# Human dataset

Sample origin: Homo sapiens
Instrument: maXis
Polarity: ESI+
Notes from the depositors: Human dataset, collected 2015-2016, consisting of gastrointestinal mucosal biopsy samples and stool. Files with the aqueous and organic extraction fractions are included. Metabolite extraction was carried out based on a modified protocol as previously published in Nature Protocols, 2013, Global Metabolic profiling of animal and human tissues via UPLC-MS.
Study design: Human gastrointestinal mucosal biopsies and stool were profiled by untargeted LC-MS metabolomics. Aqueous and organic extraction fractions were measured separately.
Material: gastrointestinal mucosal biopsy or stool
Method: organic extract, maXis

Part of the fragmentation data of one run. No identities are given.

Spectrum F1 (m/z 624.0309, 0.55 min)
+++ [>20%]: 622.0285
++ [5-20%]: 540.0037
+ [<5%]: 624.0302, 558.0137, 541.0058, 477.9867, 475.9913, 455.9855, 415.9705, 413.9739, 393.9687, 351.9595, 331.9519, 289.9419

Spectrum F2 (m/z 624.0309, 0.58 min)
+++ [>20%]: 622.0282
++ [5-20%]: 540.0037
+ [<5%]: 624.0315, 558.0135, 541.0056, 477.9862, 475.9901, 455.9843, 415.9691, 413.9740, 393.9684, 351.9572, 331.9513, 289.9416

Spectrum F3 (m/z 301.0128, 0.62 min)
+++ [>20%]: 221.0566, 186.0882, 185.0801, 108.0671
++ [5-20%]: 223.0536, 222.0601, 219.0413, 204.0319, 187.0912, 169.0612, 107.0591
+ [<5%]: 184.0718, 170.0681, 159.0774

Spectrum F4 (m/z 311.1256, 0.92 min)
+++ [>20%]: 234.0658, 216.0523, 198.0439, 170.0468, 152.0369
++ [5-20%]: 299.1007, 218.9063, 199.0442, 198.0930, 194.0314, 188.0573, 186.0183, 159.0579, 114.0921

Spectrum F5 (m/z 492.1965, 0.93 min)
+++ [>20%]: 397.1258, 379.1131, 303.1360, 302.0505, 301.1423, 285.1268, 284.0397, 283.1313, 266.0287, 265.1206, 208.0633, 190.0541, 172.0437, 170.0482

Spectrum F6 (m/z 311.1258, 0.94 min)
+++ [>20%]: 234.0642, 216.0528, 206.0668, 198.0425, 188.0586, 170.0479, 152.0377
++ [5-20%]: 300.1187, 198.0940, 159.0590, 150.0503, 136.0723, 114.0899, 110.0736

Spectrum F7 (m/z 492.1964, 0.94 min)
+++ [>20%]: 397.1245, 379.1112, 303.1384, 302.0510, 301.1399, 285.1271, 284.0401, 283.1302, 266.0282, 265.1208, 208.0638, 190.0536, 172.0436
++ [5-20%]: 286.1307

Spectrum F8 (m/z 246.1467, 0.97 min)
+++ [>20%]: 170.0480, 160.0793, 152.0369, 151.0746, 142.0693, 136.0725, 133.0672, 114.0903
++ [5-20%]: 206.0661, 199.1135, 188.0577, 178.0311, 143.0689, 137.0796

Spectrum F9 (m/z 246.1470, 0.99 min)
+++ [>20%]: 188.0577, 170.0467, 160.0795, 152.0371, 151.0731, 142.0690, 136.0719
++ [5-20%]: 206.0686, 153.0396, 152.0723, 134.9261, 133.0627, 124.0066, 114.0895

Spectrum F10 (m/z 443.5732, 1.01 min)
+++ [>20%]: 301.1031, 300.1074, 299.1018, 285.0852, 283.0945, 281.0940, 251.0544, 233.0424, 232.0272, 215.0264, 214.0177, 190.0585, 188.0326, 170.0284

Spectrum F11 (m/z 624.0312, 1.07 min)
+++ [>20%]: 622.0284
++ [5-20%]: 540.0042
+ [<5%]: 624.0313, 558.0148, 541.0064, 477.9883, 475.9906, 455.9854, 415.9706, 413.9736, 393.9687, 351.9584, 331.9515, 289.9418

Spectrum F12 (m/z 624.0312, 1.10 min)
+++ [>20%]: 622.0286
++ [5-20%]: 540.0044, 477.9867
+ [<5%]: 624.0302, 558.0137, 541.0067, 475.9921, 455.9853, 415.9702, 413.9746, 393.9695, 351.9586, 331.9521, 289.9417

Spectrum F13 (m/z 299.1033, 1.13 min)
+++ [>20%]: 265.1173, 220.8871, 188.0613, 188.0159, 170.0881, 170.0454, 160.0786, 151.0740, 114.0907
++ [5-20%]: 282.0976, 212.9362, 185.0927, 169.0076, 97.0626

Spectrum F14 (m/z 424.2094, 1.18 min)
+++ [>20%]: 311.1258, 234.0641, 216.0532, 198.0421
++ [5-20%]: 329.1356, 217.0569, 199.0454, 170.0469
+ [<5%]: 283.1323, 265.1233, 235.0661, 206.0669, 188.0581, 152.0378

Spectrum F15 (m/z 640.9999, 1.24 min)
+++ [>20%]: 603.0134, 602.0190
++ [5-20%]: 631.9883, 625.1260, 539.9984, 529.1515, 517.9945, 417.9813, 412.2950, 411.9278, 346.1948, 317.9795, 136.0758, 57.9539

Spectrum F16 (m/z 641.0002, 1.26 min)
+++ [>20%]: 602.0203
++ [5-20%]: 604.0438, 597.9651, 561.9991, 543.1264, 538.0162, 521.9897, 517.9976, 473.2675, 456.0085, 359.0721, 311.9372, 288.9224, 152.9830

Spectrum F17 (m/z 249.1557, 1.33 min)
+++ [>20%]: 136.0735, 115.9583
++ [5-20%]: 243.0631, 234.1499, 225.0445, 175.1213, 149.9178, 139.0344, 137.0702, 133.9698, 124.0884, 116.0695, 115.0588, 65.0771

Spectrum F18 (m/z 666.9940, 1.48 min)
+++ [>20%]: 623.0278, 622.0285
++ [5-20%]: 602.0167, 590.8880, 582.0287, 457.9770, 426.2796, 373.9659, 331.8990, 297.1566, 247.9278, 224.0444, 186.9747, 123.0808

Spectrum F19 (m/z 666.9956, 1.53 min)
+++ [>20%]: 622.0254
++ [5-20%]: 640.6677, 606.4612, 582.0118, 562.0122, 558.0121, 541.1454, 540.1010, 519.9933, 347.1849, 336.9701, 330.6726, 306.1499, 246.9117

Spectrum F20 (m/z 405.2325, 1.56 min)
+++ [>20%]: 245.0906, 205.1142, 201.1231, 173.1279, 159.0912
++ [5-20%]: 258.1190, 246.0908, 213.1595, 206.8541, 191.0442, 174.1309, 170.0527, 144.0777, 120.0810

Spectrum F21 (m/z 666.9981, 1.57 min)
+++ [>20%]: 622.0263, 540.0137
++ [5-20%]: 629.9858, 623.0398, 547.3268, 461.8905, 415.1858, 413.9918, 401.2502, 395.9760, 354.9818, 341.8626, 339.1922, 165.1011

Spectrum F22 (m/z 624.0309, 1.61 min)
+++ [>20%]: 622.0285
++ [5-20%]: 540.0035, 477.9868
+ [<5%]: 624.0314, 558.0142, 541.0064, 475.9915, 455.9845, 415.9697, 413.9755, 393.9684, 351.9577, 331.9521, 289.9406

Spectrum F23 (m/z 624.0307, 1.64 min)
+++ [>20%]: 622.0286
++ [5-20%]: 540.0033, 477.9868
+ [<5%]: 624.0316, 558.0139, 541.0061, 475.9914, 455.9853, 415.9691, 413.9740, 393.9688, 351.9580, 331.9529, 289.9409

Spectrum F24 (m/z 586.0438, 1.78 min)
+++ [>20%]: 586.0402, 558.0135, 393.9651, 152.0550
++ [5-20%]: 529.2216, 475.9972, 348.2132, 313.1313, 265.1592, 188.0094, 175.1149, 156.1138, 155.0774, 147.0838

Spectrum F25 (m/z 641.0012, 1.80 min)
+++ [>20%]: 603.0248, 602.0172
++ [5-20%]: 619.9876, 582.0169, 562.0121, 540.0053, 524.2126, 523.7944, 519.4675, 518.0011, 371.9641, 319.2247, 163.0413, 152.1604

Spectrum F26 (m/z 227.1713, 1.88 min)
+++ [>20%]: 115.0942, 114.0900
++ [5-20%]: 155.0823, 149.0987, 145.9241, 141.9528, 135.9484, 129.1002, 119.0717, 117.9357, 105.0682, 105.0315, 97.0802, 96.0819

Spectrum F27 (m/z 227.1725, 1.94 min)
+++ [>20%]: 114.0910
++ [5-20%]: 208.1425, 171.0693, 167.0350, 145.9300, 145.0251, 143.9666, 135.9508, 117.9323, 115.0902, 107.0971, 106.9511, 101.9338, 96.0820

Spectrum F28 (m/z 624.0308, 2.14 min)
+++ [>20%]: 622.0286
++ [5-20%]: 540.0040
+ [<5%]: 624.0318, 558.0142, 541.0068, 477.9872, 475.9917, 455.9847, 415.9690, 413.9749, 393.9689, 351.9583, 331.9525, 289.9413

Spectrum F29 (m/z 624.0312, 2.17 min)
+++ [>20%]: 622.0283
++ [5-20%]: 540.0042, 477.9869
+ [<5%]: 624.0301, 558.0143, 541.0049, 475.9918, 455.9853, 415.9699, 413.9749, 393.9684, 351.9576, 331.9520, 289.9409

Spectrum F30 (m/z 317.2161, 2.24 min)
+++ [>20%]: 258.1447, 251.1486, 237.1328, 223.1530, 220.1053, 209.1376, 167.0786, 166.0604, 164.1160, 130.0854, 129.1014, 110.0708
++ [5-20%]: 227.0986, 147.1124

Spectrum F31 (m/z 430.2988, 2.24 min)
+++ [>20%]: 129.1013
++ [5-20%]: 430.3040, 317.2166, 300.1864, 242.1847, 226.1488, 199.1734, 189.1238, 188.1447, 169.0976, 143.1163, 130.1035, 130.0462, 113.0674

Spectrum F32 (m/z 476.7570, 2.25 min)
+++ [>20%]: 276.1535, 258.1432, 251.1485, 237.1318, 227.1024, 223.1536, 220.1073, 209.1371, 199.1058, 166.0603, 164.1156, 130.0851, 129.1014, 110.0708

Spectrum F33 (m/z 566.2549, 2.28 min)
+++ [>20%]: 436.2256, 337.1988, 209.1014, 201.0868, 181.1077, 173.0940, 110.0712, 102.0561
++ [5-20%]: 391.2109, 365.1896, 215.1364, 202.0875, 201.1262, 155.0835

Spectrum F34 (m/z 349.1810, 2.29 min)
+++ [>20%]: 349.1815
++ [5-20%]: 239.1279, 237.1085, 209.0932, 156.0738, 136.0785, 129.1016, 122.9904, 120.0826, 112.0846, 110.0700
+ [<5%]: 341.1389, 173.1224, 113.0686

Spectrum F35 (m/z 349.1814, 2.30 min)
+++ [>20%]: 349.1811
++ [5-20%]: 249.0949, 190.0536, 136.0836, 131.0794, 129.1023, 110.0731
+ [<5%]: 195.1098, 186.1253, 184.0565, 169.0577, 151.9103, 112.0872, 99.0941

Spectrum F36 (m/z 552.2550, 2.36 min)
+++ [>20%]: 318.1582, 221.1071, 207.1071, 199.1029, 171.1084
++ [5-20%]: 319.1641, 300.1517, 282.1374, 235.1036, 213.0832, 208.1119, 203.0969, 200.1071, 162.0855

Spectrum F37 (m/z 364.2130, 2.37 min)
+++ [>20%]: 331.2285, 300.1475, 285.1188, 284.1196, 218.1445, 197.1584, 187.0663, 159.0708, 155.0768, 136.0724, 130.0834, 129.0999, 120.0771, 110.0688

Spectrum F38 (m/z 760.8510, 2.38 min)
+++ [>20%]: 612.3065, 444.2254, 413.1483, 408.2069, 360.1245, 342.1135, 241.0708, 240.1235, 213.0771, 169.0893, 141.0956
++ [5-20%]: 613.3089, 343.1182, 259.0806

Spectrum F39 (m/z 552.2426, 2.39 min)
+++ [>20%]: 319.1540, 318.1511, 300.1400, 282.1305, 221.1025, 207.1030, 203.0939, 199.0988, 185.0848, 171.1050, 120.0750
++ [5-20%]: 208.1075, 200.1005, 181.0866

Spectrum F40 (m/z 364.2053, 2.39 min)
+++ [>20%]: 300.1388, 284.1127, 256.1172, 218.1397, 187.0620, 159.0708, 155.0731, 148.1068, 147.1047, 130.0810, 129.0963, 127.0802, 110.0656
++ [5-20%]: 157.1284

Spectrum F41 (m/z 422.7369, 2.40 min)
+++ [>20%]: 342.1734, 341.1658, 272.1620, 226.1442, 217.1273, 211.1427, 197.1202, 169.1263, 157.0959, 147.1085, 136.0679, 130.0451, 129.0964, 120.0760

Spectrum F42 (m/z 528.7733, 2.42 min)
+++ [>20%]: 299.1689, 298.1299, 230.1445, 230.0700, 209.1231, 202.0763, 195.0353, 187.1012, 185.0490, 173.1223, 143.1109, 143.0401, 129.0998, 110.0675

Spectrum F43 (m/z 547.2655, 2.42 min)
+++ [>20%]: 272.1519, 258.1382, 256.1578, 209.0988, 197.1232, 185.1227, 157.1297, 147.1086, 136.0718, 110.0668
++ [5-20%]: 392.1805, 337.1132, 336.1080, 192.0712

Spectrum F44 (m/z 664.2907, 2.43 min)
+++ [>20%]: 664.2922, 400.1851, 265.1111, 254.1228, 253.1230, 238.1175, 237.1155, 235.1111, 156.0722, 129.0992
++ [5-20%]: 216.1338, 169.0902, 155.0797, 110.0683

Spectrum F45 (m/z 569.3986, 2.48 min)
+++ [>20%]: 569.3971, 357.2458, 244.1626, 215.1389, 213.1596, 201.1210, 147.1109, 136.0738, 129.1024
++ [5-20%]: 223.1078, 187.1056, 185.1629, 183.1483, 156.0765

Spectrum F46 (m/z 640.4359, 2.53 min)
+++ [>20%]: 640.4288, 602.0189, 284.1943, 245.1657, 244.1648, 229.1521, 211.1428, 203.0826, 171.1104, 143.1152, 136.0702, 128.1039, 120.0822, 115.0838

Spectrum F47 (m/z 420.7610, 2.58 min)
+++ [>20%]: 307.6719, 300.1539, 285.1223, 284.1214, 272.1586, 256.1264, 218.1493, 199.1780, 197.1243, 169.1320, 155.0808, 147.1103, 129.1017, 120.0797

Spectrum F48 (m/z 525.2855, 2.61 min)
+++ [>20%]: 525.2836
++ [5-20%]: 298.1349, 243.1325, 229.1537, 209.1033, 201.1234, 200.1352, 197.1261, 187.1067, 136.0739, 132.0790, 129.1010, 120.0805, 110.0709

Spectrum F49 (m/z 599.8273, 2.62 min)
+++ [>20%]: 492.7856, 492.2834, 330.1600, 248.1547, 242.1064, 229.1484, 197.1238, 171.1094, 169.1291, 155.0783, 141.0628, 129.1001, 127.0840, 120.0787

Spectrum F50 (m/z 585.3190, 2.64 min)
+++ [>20%]: 428.2359, 357.1705, 287.1280, 243.1316, 230.0729, 215.1349, 214.1139, 199.0674, 186.1210, 183.1433, 132.0968, 129.0993, 110.0699, 101.0718

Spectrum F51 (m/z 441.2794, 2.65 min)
+++ [>20%]: 299.1616, 284.1856, 245.1582, 244.1568, 200.0957, 172.1021, 171.1060, 143.1126, 131.1134, 129.0969
++ [5-20%]: 357.2376, 242.1418, 155.0757, 147.1066

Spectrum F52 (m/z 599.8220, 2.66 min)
+++ [>20%]: 510.2403, 441.7517, 441.2506, 233.1409, 229.1456, 217.0746, 215.1304, 183.1401, 171.1062, 169.1269, 155.0750, 143.1138, 120.0763, 110.0665

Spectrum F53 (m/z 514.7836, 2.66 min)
+++ [>20%]: 454.2494, 355.1478, 341.1711, 242.1387, 226.1484, 226.1132, 217.1292, 215.1326, 213.0820, 201.1159, 187.1423, 169.1276, 129.0974, 110.0680

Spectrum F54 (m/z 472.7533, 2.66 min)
+++ [>20%]: 429.2494, 428.2474, 411.2194, 242.1422, 232.1332, 231.1024, 197.1216, 169.1268, 158.0869, 143.1122, 120.0760
++ [5-20%]: 331.1942, 215.1078, 131.1134

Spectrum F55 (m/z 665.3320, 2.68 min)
+++ [>20%]: 465.2208, 319.1584, 318.1561, 282.1363, 221.1051, 199.1015, 171.1068, 120.0776
++ [5-20%]: 665.3364, 330.1708, 300.1461, 229.1465, 203.0959, 183.1061

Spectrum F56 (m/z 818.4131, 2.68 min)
+++ [>20%]: 613.3229, 612.3164, 444.2296, 431.1616, 413.1562, 360.1290, 343.1233, 342.1198, 282.1719, 259.0862, 213.0802, 211.1384, 183.1439
++ [5-20%]: 195.0704

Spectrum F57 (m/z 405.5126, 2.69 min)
+++ [>20%]: 235.1093, 225.0962, 197.0979, 120.0774, 110.0683
++ [5-20%]: 285.1212, 257.1303, 212.1124, 201.1176, 188.0664, 166.0575, 162.0980, 129.0970, 103.0501

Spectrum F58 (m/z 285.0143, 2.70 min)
+++ [>20%]: 156.0076, 108.0421
++ [5-20%]: 157.0099, 130.0134, 109.0451, 92.0472
+ [<5%]: 219.0368, 184.0684, 158.0025, 132.0102, 93.0500

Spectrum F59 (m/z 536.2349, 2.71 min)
+++ [>20%]: 400.1472, 251.1186, 237.1160, 235.1116, 207.1182, 195.0835, 192.0961, 166.0557, 156.0076, 147.0720, 136.0724, 129.0981, 120.0781, 110.0687

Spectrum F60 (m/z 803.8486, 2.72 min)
+++ [>20%]: 803.8470, 672.2783, 598.2515, 499.2073, 471.2411, 349.1438, 285.0157, 265.1109, 237.1158, 235.1131, 229.1475, 129.0979, 120.0774, 110.0688

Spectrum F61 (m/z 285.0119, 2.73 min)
+++ [>20%]: 156.0060, 108.0412
++ [5-20%]: 157.0075, 130.0121, 92.0468
+ [<5%]: 285.0100, 219.0360, 184.0668, 158.0022, 132.0088, 109.0439, 93.0498

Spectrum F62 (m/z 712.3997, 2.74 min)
+++ [>20%]: 487.2411, 486.2392, 397.1942, 284.1139, 155.0752
++ [5-20%]: 510.2740, 398.1968, 369.1990, 300.1435, 285.1175, 256.1202, 243.1248, 203.1305, 199.1740

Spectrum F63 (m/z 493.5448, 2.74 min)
+++ [>20%]: 237.1150, 235.1101, 195.0795, 193.0900, 192.0961, 166.0550, 162.0974, 136.0704, 120.0761, 110.0673
++ [5-20%]: 400.1469, 285.1242, 212.1120, 207.1171

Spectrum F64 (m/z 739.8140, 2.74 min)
+++ [>20%]: 485.7060, 285.0079, 265.1087, 237.1136, 235.1101, 136.0713, 120.0766, 110.0669
++ [5-20%]: 534.7364, 513.2860, 238.1172, 166.0532, 156.0079, 155.0780

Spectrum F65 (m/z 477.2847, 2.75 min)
+++ [>20%]: 397.1930, 369.1985, 331.2210, 284.1111, 227.1647, 199.1716, 155.0745, 147.1044, 129.0970
++ [5-20%]: 300.1414, 285.1128, 256.1169, 218.1397, 127.0812

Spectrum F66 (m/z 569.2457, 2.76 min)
+++ [>20%]: 285.0084, 156.0047
++ [5-20%]: 287.0053, 286.0104, 157.0074, 108.0397
+ [<5%]: 288.0077, 237.1119, 235.1079, 158.0001, 136.0696, 130.0103, 110.0664, 92.0452

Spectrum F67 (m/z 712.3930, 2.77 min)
+++ [>20%]: 487.2374, 486.2349, 397.1897, 284.1115, 155.0741, 129.0965
++ [5-20%]: 398.1924, 385.2260, 369.1960, 300.1405, 197.1172, 187.0632, 169.0908, 120.0750

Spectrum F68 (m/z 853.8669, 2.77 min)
+++ [>20%]: 853.8607, 412.1670, 265.1064, 237.1120, 235.1066, 120.0751
++ [5-20%]: 648.2836, 589.7447, 542.2695, 285.0034, 266.1084, 218.1045, 200.0935, 101.0682

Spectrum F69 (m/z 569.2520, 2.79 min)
+++ [>20%]: 237.1143, 235.1095, 136.0715, 120.0757, 110.0671
++ [5-20%]: 441.1776, 285.0084, 257.1296, 229.1068, 183.1056, 174.0845, 166.0546, 156.0051, 101.0684

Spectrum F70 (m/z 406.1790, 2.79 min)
+++ [>20%]: 303.1338, 239.1405, 237.1157, 235.1110, 207.1162, 192.0950, 174.0863, 159.0842, 136.0708, 135.0629, 120.0771, 110.0675
++ [5-20%]: 166.0546, 156.0706

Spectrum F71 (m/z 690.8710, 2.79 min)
+++ [>20%]: 542.2772, 539.9893, 325.1727, 314.1628, 297.1856, 296.1847, 280.1550, 242.1381, 218.1057, 212.0955, 201.1133, 201.0784, 200.0948, 120.0777

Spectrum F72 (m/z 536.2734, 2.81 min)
+++ [>20%]: 446.2538, 279.1125, 251.1167, 248.1561, 206.0964, 120.0791
++ [5-20%]: 349.2014, 330.1756, 282.1398, 252.1208, 233.1610, 199.1035, 171.1097, 104.0518

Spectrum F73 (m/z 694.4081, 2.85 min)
+++ [>20%]: 532.2976, 531.7916, 458.2377, 430.2434, 329.1583, 283.1768, 229.1510, 227.1028, 213.1572, 185.1628, 172.1047, 169.1303, 155.0806, 129.1003

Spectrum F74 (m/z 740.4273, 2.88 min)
+++ [>20%]: 641.3560, 455.2614, 453.2392, 420.2573, 415.1918, 317.1770, 245.1310, 242.1097, 230.1110, 217.1319, 215.1373, 212.1023, 201.1244, 200.1018

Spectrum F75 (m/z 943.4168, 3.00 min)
+++ [>20%]: 626.2710, 608.2653, 495.1824, 465.2127, 461.2015, 392.1804, 318.1512, 300.1401, 279.1019, 251.1096
++ [5-20%]: 943.4130, 479.2069, 348.1221, 330.1672

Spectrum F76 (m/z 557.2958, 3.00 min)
+++ [>20%]: 555.2742, 437.2177, 229.1427, 221.1304, 215.1317, 199.0887, 190.1091, 177.1038, 168.0975, 146.0851, 133.0802, 130.0439, 124.0743
++ [5-20%]: 111.0683

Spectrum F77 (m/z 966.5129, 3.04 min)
+++ [>20%]: 839.4318, 513.2651, 453.2064, 385.2139, 357.2205, 314.1824, 313.1588, 296.1729, 244.1453, 201.1064, 173.1173, 147.0998
++ [5-20%]: 410.2033, 356.1672

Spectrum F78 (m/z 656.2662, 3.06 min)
+++ [>20%]: 260.0905, 247.1129, 230.0592, 221.1222, 203.0706, 188.0904, 177.0993, 175.0798, 166.0777, 155.0869, 144.0672, 133.0774, 120.0712, 102.0615

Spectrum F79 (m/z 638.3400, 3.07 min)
+++ [>20%]: 601.9842, 185.0621, 177.0981, 166.0748, 155.0886, 144.0670, 133.0782, 102.0614
++ [5-20%]: 240.0955, 217.0546, 183.1356, 183.0495, 146.0815, 131.0607

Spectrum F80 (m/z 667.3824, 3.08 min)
+++ [>20%]: 177.1068, 155.0934, 146.0900, 144.0710, 133.0824, 124.0782, 102.0641
++ [5-20%]: 323.1453, 230.1102, 221.1265, 187.1365, 175.0889, 166.0856, 129.0991

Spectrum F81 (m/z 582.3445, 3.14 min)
+++ [>20%]: 558.0131, 349.1823, 281.0916, 185.0755, 184.0724, 177.1143, 168.1028, 166.0906, 155.0945, 146.0930, 144.0764, 133.0853, 124.0782, 102.0669

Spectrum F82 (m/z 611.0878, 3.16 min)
+++ [>20%]: 177.1030, 133.0792, 124.0747, 102.0628
++ [5-20%]: 481.2401, 221.1287, 210.0996, 166.0806, 155.0916, 146.0854, 144.0681, 134.0802, 131.0615, 117.0850

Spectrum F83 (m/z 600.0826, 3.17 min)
+++ [>20%]: 221.1299, 177.1046, 144.0690, 133.0793, 124.0733, 102.0617
++ [5-20%]: 444.6858, 255.0410, 241.1645, 184.0633, 166.0807, 164.0349, 155.0912, 134.0820

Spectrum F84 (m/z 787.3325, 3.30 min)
+++ [>20%]: 177.1360, 146.1128, 133.1041, 124.0976, 102.0812
++ [5-20%]: 221.1676, 210.1445, 188.1277, 175.1197, 168.1302, 166.1118, 155.1199, 144.0960, 117.1063

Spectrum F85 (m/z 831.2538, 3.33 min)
+++ [>20%]: 177.1129, 155.0999, 146.0942, 133.0869, 124.0812, 102.0685
++ [5-20%]: 221.1392, 199.1264, 188.1038, 175.0951, 168.1077, 166.0913, 144.0785, 117.0916

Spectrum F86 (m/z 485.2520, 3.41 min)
+++ [>20%]: 437.2031, 393.1715, 375.1621, 218.0760, 177.0966, 174.0562, 163.0176, 152.0451, 147.0631, 133.0737, 131.0551, 126.0311, 124.0702, 102.0591

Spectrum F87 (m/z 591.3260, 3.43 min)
+++ [>20%]: 221.1248, 188.0918, 177.1018, 174.0617, 166.0802, 146.0845, 144.0680, 137.0547, 133.0787, 124.0737, 102.0619
++ [5-20%]: 178.1045, 168.0962, 160.0386

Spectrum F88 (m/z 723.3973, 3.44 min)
+++ [>20%]: 284.1184, 233.0558, 221.1263, 218.0837, 210.1039, 195.0271, 182.0454, 177.1014, 166.0789, 160.0331, 144.0662, 133.0786, 124.0765, 102.0634

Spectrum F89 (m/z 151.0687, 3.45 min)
+++ [>20%]: 133.0592, 107.0814, 106.0692, 105.0658, 103.0500, 91.0510
++ [5-20%]: 104.0531, 92.0543
+ [<5%]: 134.0636, 108.0834, 93.0638, 90.9087, 80.9877, 78.9737

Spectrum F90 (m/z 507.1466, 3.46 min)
+++ [>20%]: 375.0957, 243.0426, 225.0332, 207.0224, 189.0132, 133.0592
++ [5-20%]: 376.0981, 357.0822, 339.0760, 300.0700, 244.0454, 134.0613, 133.0795, 105.0654

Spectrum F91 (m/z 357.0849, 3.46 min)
+++ [>20%]: 243.0424, 225.0320, 207.0234, 189.0120, 133.0589, 109.0955
++ [5-20%]: 341.1846, 245.1033, 226.0379, 225.0653, 208.0249, 191.0204, 145.0243, 105.0642
